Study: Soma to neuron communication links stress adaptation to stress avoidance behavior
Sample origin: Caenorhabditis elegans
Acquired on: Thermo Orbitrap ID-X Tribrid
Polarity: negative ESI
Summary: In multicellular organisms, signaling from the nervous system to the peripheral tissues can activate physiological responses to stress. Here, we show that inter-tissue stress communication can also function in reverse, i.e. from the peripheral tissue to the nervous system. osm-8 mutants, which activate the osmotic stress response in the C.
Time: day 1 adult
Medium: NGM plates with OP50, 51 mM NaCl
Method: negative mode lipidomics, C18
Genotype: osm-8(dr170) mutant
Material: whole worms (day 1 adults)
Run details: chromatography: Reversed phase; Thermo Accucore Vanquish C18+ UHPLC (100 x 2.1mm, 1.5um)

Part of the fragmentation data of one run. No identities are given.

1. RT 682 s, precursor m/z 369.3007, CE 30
#m/e	norm. int.
59.014	1000
257.296	513
318.022	511
351.292	578

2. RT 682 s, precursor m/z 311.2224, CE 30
#m/e	norm. int.
223.206	344
311.223	1000

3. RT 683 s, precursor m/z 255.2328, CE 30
#m/e	norm. int.
87.009	10
255.233	1000

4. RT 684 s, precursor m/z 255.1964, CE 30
#m/e	norm. int.
54.955	43
255.196	1000

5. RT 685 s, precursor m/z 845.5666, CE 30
#m/e	norm. int.
279.233	1000
280.236	953
281.244	948
282.250	708
283.257	339
353.168	128
770.558	163
771.565	369

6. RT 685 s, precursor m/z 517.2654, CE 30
#m/e	norm. int.
57.035	617
59.014	1000
97.066	410
105.880	449
149.159	469
422.203	470
483.043	546

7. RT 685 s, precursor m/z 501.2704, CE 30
#m/e	norm. int.
59.014	1000
88.873	228
168.792	236
487.971	259

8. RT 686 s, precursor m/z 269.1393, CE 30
#m/e	norm. int.
72.993	927
269.141	1000

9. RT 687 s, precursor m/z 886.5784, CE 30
#m/e	norm. int.
93.102	105
141.017	1000
169.946	82
317.186	73

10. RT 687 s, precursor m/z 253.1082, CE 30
#m/e	norm. int.
78.037	162
127.077	153
140.089	146
171.104	160
209.155	1000

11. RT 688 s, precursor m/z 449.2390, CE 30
#m/e	norm. int.
57.034	554
59.014	1000
79.009	455
87.009	637

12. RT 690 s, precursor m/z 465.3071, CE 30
#m/e	norm. int.
59.014	1000
60.692	269
61.988	387
75.795	293
96.177	249
99.613	279
120.527	300
391.611	270
392.523	252

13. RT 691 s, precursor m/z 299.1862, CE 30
#m/e	norm. int.
59.014	886
87.009	466
113.061	291
217.003	718
299.189	1000

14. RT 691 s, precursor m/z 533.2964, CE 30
#m/e	norm. int.
59.014	919
81.063	798
82.950	783
87.009	867
99.045	1000
176.114	873

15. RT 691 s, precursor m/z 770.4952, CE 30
#m/e	norm. int.
99.938	150
187.968	162
253.217	983
255.237	217
267.233	910
279.234	1000
280.238	217
282.252	149
283.263	289
295.267	380
429.358	179
430.935	173

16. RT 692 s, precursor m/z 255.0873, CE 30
#m/e	norm. int.
173.047	1000

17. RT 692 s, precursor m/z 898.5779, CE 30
#m/e	norm. int.
141.017	1000
267.234	71

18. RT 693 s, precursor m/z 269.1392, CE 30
#m/e	norm. int.
72.993	1000

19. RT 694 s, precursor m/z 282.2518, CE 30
#m/e	norm. int.
65.043	63
132.076	65
261.062	63
282.252	1000

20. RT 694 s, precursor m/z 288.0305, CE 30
#m/e	norm. int.
59.014	1000
185.963	86
203.974	106
227.973	166
228.981	34

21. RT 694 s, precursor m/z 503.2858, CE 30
#m/e	norm. int.
59.014	1000
82.077	232
113.060	286
259.282	238

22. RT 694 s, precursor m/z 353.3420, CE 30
#m/e	norm. int.
68.972	819
91.018	852
169.104	959
224.827	1000

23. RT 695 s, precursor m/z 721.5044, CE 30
#m/e	norm. int.
171.344	866
357.582	1000
377.174	902

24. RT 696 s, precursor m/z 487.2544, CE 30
#m/e	norm. int.
59.014	1000
61.905	254
81.064	299
175.065	334
182.231	293
204.854	295

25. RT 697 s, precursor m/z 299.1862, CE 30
#m/e	norm. int.
59.014	1000
87.009	524
113.060	333
217.003	669
281.212	274
299.190	791

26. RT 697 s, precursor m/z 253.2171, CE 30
#m/e	norm. int.
59.014	118
71.884	94
209.154	751
241.274	110
253.216	1000

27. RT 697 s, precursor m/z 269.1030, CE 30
#m/e	norm. int.
72.993	1000

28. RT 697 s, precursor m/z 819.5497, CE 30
#m/e	norm. int.
107.079	73
107.867	69
224.072	88
267.233	883
268.237	1000
269.239	554
270.245	117
303.236	133
359.865	76
406.703	69
686.473	69
744.545	103
745.547	226

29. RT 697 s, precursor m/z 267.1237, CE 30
#m/e	norm. int.
80.937	916
138.832	1000
180.003	992

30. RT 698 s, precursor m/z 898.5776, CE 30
#m/e	norm. int.
141.017	1000
267.233	74
742.540	31

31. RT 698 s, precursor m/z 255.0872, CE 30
#m/e	norm. int.
255.123	9
255.197	88
255.233	1000
255.260	17

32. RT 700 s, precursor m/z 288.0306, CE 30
#m/e	norm. int.
59.014	1000
185.963	38
203.973	98
227.974	130
228.980	30

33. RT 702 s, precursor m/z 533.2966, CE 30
#m/e	norm. int.
57.034	1000
59.014	955
87.009	936
271.702	948

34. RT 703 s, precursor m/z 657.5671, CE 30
#m/e	norm. int.
112.063	924
283.023	1000
381.062	906
553.159	824

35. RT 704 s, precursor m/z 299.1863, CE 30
#m/e	norm. int.
59.014	697
77.104	324
81.989	264
87.009	851
217.007	606
299.189	1000

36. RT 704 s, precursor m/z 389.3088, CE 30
#m/e	norm. int.
59.014	1000
87.009	115
146.124	52
184.938	56

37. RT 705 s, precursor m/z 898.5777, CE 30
#m/e	norm. int.
110.148	181
141.017	1000
190.052	185
716.881	254

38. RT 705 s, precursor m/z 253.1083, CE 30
#m/e	norm. int.
51.287	169
209.155	1000

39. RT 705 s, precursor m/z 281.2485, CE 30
#m/e	norm. int.
237.186	8
281.249	1000

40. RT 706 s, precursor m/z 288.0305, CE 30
#m/e	norm. int.
59.014	1000
185.963	40
203.973	134
227.973	140
